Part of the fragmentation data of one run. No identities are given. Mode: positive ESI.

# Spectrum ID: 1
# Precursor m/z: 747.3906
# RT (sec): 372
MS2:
233.1407: I = 100
261.1366: I = 60
261.1030: I = 33
234.1413: I = 25
376.2135: I = 19
376.1610: I = 18
229.1652: I = 15
229.1390: I = 13
279.1503: I = 12
136.0820: I = 12
226.1291: I = 11
234.1143: I = 10
230.1678: I = 10
509.2490: I = 10
469.2654: I = 10
230.1375: I = 10
244.1497: I = 9
262.1569: I = 9
227.0917: I = 9
744.3544: I = 8
199.1147: I = 8
116.0763: I = 8
116.0626: I = 8
245.1454: I = 8
441.2849: I = 8
262.1139: I = 8
279.1001: I = 8
215.1383: I = 8
212.0874: I = 7
167.0487: I = 7
184.1125: I = 7
344.2075: I = 7
169.1390: I = 7
344.1676: I = 7
235.1323: I = 6
377.1675: I = 6

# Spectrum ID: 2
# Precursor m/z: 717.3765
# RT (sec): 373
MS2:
245.1194: I = 100
508.2913: I = 51
409.2183: I = 44
583.3376: I = 42
584.3371: I = 17
381.2207: I = 17
607.3567: I = 15
455.2734: I = 14
480.2943: I = 13
310.1469: I = 12
509.2900: I = 12
246.1257: I = 10
342.1902: I = 9
169.1285: I = 9
410.2272: I = 8
608.3669: I = 7
381.2679: I = 7
682.4138: I = 6
555.3423: I = 5
229.1594: I = 5
472.3067: I = 5
355.1706: I = 5
456.2759: I = 5
296.2022: I = 5
481.3000: I = 5
486.2887: I = 4
197.1371: I = 4
292.1373: I = 3
382.2293: I = 3
427.2690: I = 3
472.2635: I = 3
268.2049: I = 3
585.3392: I = 3
510.2948: I = 3
356.1605: I = 3
395.2720: I = 3

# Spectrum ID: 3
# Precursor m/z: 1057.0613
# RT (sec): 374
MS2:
245.1150: I = 100
827.4507: I = 36
583.3339: I = 31
373.1836: I = 17
828.4419: I = 17
246.1214: I = 14
584.3250: I = 12
344.1798: I = 9
486.2631: I = 8
891.5363: I = 8
455.2612: I = 8
638.3565: I = 8
1033.6383: I = 7
829.4277: I = 6
356.1546: I = 6
1032.6349: I = 6
342.2030: I = 6
327.2177: I = 5
568.2669: I = 5
487.2835: I = 5
211.1388: I = 5
230.1074: I = 5
242.1490: I = 5
496.2068: I = 5
893.5172: I = 4
927.4863: I = 4
374.1673: I = 4
441.2731: I = 4
473.2973: I = 4
682.4294: I = 4
455.3028: I = 4
893.4625: I = 4
868.3915: I = 4
383.2383: I = 4
555.3185: I = 4
1055.4556: I = 4

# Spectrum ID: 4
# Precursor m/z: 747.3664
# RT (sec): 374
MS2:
233.1344: I = 100
261.1305: I = 29
376.1937: I = 16
234.1356: I = 16
116.0706: I = 13
229.1613: I = 12
372.1994: I = 9
244.1388: I = 9
262.1305: I = 9
279.1483: I = 8
183.1538: I = 7
261.0889: I = 7
747.3713: I = 6
397.1747: I = 6
245.1176: I = 6
213.1245: I = 5
344.1996: I = 5
197.1383: I = 5
377.1944: I = 5
227.1069: I = 5
136.0771: I = 5
744.3300: I = 5
120.0843: I = 5
440.2526: I = 5
187.1155: I = 5
169.1404: I = 4
212.1093: I = 4
478.1975: I = 4
744.4028: I = 4
292.1126: I = 4
211.1514: I = 4
469.2397: I = 4
229.1201: I = 4
345.2017: I = 4
346.2007: I = 4
325.1802: I = 4

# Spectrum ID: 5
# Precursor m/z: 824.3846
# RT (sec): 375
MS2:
229.1543: I = 100
440.2478: I = 44
491.1741: I = 40
534.2098: I = 25
212.1055: I = 20
562.2058: I = 18
562.1758: I = 18
647.2862: I = 18
441.2514: I = 14
492.1800: I = 14
217.0852: I = 13
230.1599: I = 13
473.1703: I = 12
213.0788: I = 10
535.2214: I = 9
563.1976: I = 8
358.1391: I = 7
647.3474: I = 7
288.1246: I = 7
376.1490: I = 7
288.1370: I = 7
445.1692: I = 6
474.1644: I = 6
376.1211: I = 5
563.2722: I = 5
419.1796: I = 5
516.1819: I = 5
247.1120: I = 5
275.1206: I = 5
498.2034: I = 5
619.2874: I = 5
344.1777: I = 5
516.2194: I = 5
284.1155: I = 5
309.1515: I = 4
274.0897: I = 4

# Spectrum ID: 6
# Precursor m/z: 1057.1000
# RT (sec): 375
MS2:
245.1062: I = 100
827.4122: I = 27
583.2963: I = 17
246.1050: I = 12
584.3138: I = 11
828.4330: I = 10
373.1500: I = 10
828.3931: I = 9
353.1811: I = 7
342.1628: I = 7
355.1565: I = 6
891.4364: I = 6
829.4078: I = 6
215.1323: I = 6
343.2302: I = 6
326.1945: I = 6
469.2086: I = 6
1055.3860: I = 5
827.5492: I = 5
828.5961: I = 5
515.2691: I = 5
828.3226: I = 5
926.4898: I = 5
230.1530: I = 5
356.1882: I = 5
933.5181: I = 5
455.2511: I = 5
374.1548: I = 5
584.2487: I = 5
230.1128: I = 5
356.1429: I = 5
891.5193: I = 5
377.1909: I = 5
497.2477: I = 5
373.1116: I = 5
383.2241: I = 5

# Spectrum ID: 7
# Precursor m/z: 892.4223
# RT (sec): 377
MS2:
222.1258: I = 100
643.3322: I = 100
250.1221: I = 60
397.2120: I = 53
284.1294: I = 30
644.3269: I = 26
496.2686: I = 25
205.1008: I = 24
251.1226: I = 22
229.1599: I = 22
398.2161: I = 21
155.0797: I = 19
473.2789: I = 19
245.1181: I = 16
230.1096: I = 16
251.1488: I = 13
223.1289: I = 13
312.1699: I = 12
369.2205: I = 11
214.1156: I = 11
215.1339: I = 11
304.1613: I = 11
197.1263: I = 11
428.1928: I = 11
226.1193: I = 10
344.1782: I = 10
383.1896: I = 10
244.1369: I = 10
440.2077: I = 10
493.2241: I = 10
201.1316: I = 9
243.0873: I = 9
261.1179: I = 9
166.0848: I = 9
296.1596: I = 9
383.2299: I = 9

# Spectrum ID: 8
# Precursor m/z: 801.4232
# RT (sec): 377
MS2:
360.1954: I = 100
799.4761: I = 24
799.5346: I = 16
263.1234: I = 13
361.1902: I = 12
245.1147: I = 12
361.2242: I = 12
412.1888: I = 11
229.1469: I = 10
166.0830: I = 10
362.1700: I = 8
169.1245: I = 8
229.1727: I = 8
459.2750: I = 8
799.5811: I = 7
638.3024: I = 7
452.1695: I = 7
583.3197: I = 7
583.3584: I = 7
230.1170: I = 6
344.1801: I = 6
215.1124: I = 6
455.2079: I = 6
212.1269: I = 6
799.3501: I = 6
244.1445: I = 6
244.1117: I = 6
413.2418: I = 5
197.1285: I = 5
409.2225: I = 5
340.1704: I = 5
550.2726: I = 5
361.1167: I = 5
183.1103: I = 5
195.1045: I = 5
229.1096: I = 5

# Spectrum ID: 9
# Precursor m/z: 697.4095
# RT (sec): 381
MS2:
473.2822: I = 100
474.2855: I = 33
229.1564: I = 29
177.1159: I = 23
245.1200: I = 18
133.0894: I = 14
245.0818: I = 11
225.1660: I = 9
244.1325: I = 9
342.1778: I = 8
376.2291: I = 8
279.1738: I = 8
183.1343: I = 8
360.1890: I = 7
695.2748: I = 7
132.0963: I = 7
226.1248: I = 7
354.1792: I = 7
583.3312: I = 6
212.1061: I = 6
221.1390: I = 6
263.1180: I = 6
178.1160: I = 6
197.1714: I = 6
316.1209: I = 6
197.1193: I = 6
395.2236: I = 6
211.1414: I = 6
322.2266: I = 6
516.2112: I = 6
695.3394: I = 6
177.0910: I = 5
326.1740: I = 5
441.2667: I = 5
246.1251: I = 5
437.2216: I = 5

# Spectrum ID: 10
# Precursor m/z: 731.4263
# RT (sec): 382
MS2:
245.1006: I = 100
229.1360: I = 72
344.1614: I = 33
437.1844: I = 28
133.0866: I = 27
227.0873: I = 26
169.1157: I = 25
583.2877: I = 22
536.2330: I = 21
212.1235: I = 21
212.0914: I = 20
177.0961: I = 19
638.2880: I = 17
338.1718: I = 17
199.0975: I = 17
441.2301: I = 16
440.1928: I = 16
336.1631: I = 16
265.1411: I = 16
246.1230: I = 16
440.2528: I = 15
244.1234: I = 15
376.1081: I = 15
177.1334: I = 15
230.1667: I = 14
342.1632: I = 14
441.2972: I = 14
583.3901: I = 14
440.3072: I = 14
455.2222: I = 14
411.1795: I = 14
537.2582: I = 14
211.1414: I = 13
536.3178: I = 13
230.1237: I = 13
183.1263: I = 13

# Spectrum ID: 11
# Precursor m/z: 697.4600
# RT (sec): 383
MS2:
473.2473: I = 100
229.1434: I = 35
474.2527: I = 32
473.3195: I = 28
245.1129: I = 13
225.1447: I = 12
376.1996: I = 11
229.0947: I = 9
474.3296: I = 9
244.1164: I = 9
177.1225: I = 8
695.2948: I = 8
133.0956: I = 8
225.1869: I = 8
230.0922: I = 7
475.2529: I = 7
211.1285: I = 6
283.1527: I = 6
197.1411: I = 6
244.1633: I = 6
279.1520: I = 6
116.0812: I = 6
365.1913: I = 6
455.2017: I = 5
360.1820: I = 5
294.1110: I = 5
340.1055: I = 5
212.1357: I = 5
120.0687: I = 5
414.1669: I = 5
415.1977: I = 5
455.2502: I = 5
456.2440: I = 5
398.1022: I = 4
230.1358: I = 4
342.1330: I = 4

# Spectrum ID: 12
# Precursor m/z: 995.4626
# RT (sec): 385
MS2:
376.2054: I = 100
376.1720: I = 76
619.2662: I = 49
261.1357: I = 47
619.3136: I = 37
233.1284: I = 33
619.2169: I = 28
506.1877: I = 26
591.3350: I = 24
619.3641: I = 23
359.1402: I = 23
489.2995: I = 21
879.4062: I = 20
574.2877: I = 17
591.2659: I = 17
478.2221: I = 16
377.2224: I = 15
620.2343: I = 15
262.1222: I = 15
620.3350: I = 15
880.4279: I = 15
489.2397: I = 14
506.2849: I = 14
995.4509: I = 13
592.3349: I = 13
879.4476: I = 13
879.3550: I = 12
313.1436: I = 12
489.3579: I = 12
601.2368: I = 12
489.2071: I = 11
506.1313: I = 11
279.1243: I = 11
574.2480: I = 11
377.1572: I = 10
211.1378: I = 10

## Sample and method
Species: Staphylococcus aureus
Acquired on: maXis
Study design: Monocultures and cocultures of the skin bacteria Cutibacterium acnes and Staphylococcus aureus were grown anaerobically in BHI medium with XAD16 resin. The study asks how coculture changes the secreted metabolite profile compared with monocultures and medium controls.
Treatment: monoculture
Medium: BHI with XAD16
Method: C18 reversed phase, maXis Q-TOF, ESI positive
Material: culture XAD16 extract
Extract: methanol-water (4:1)
Strain: JE2
Setting: anaerobic
Study: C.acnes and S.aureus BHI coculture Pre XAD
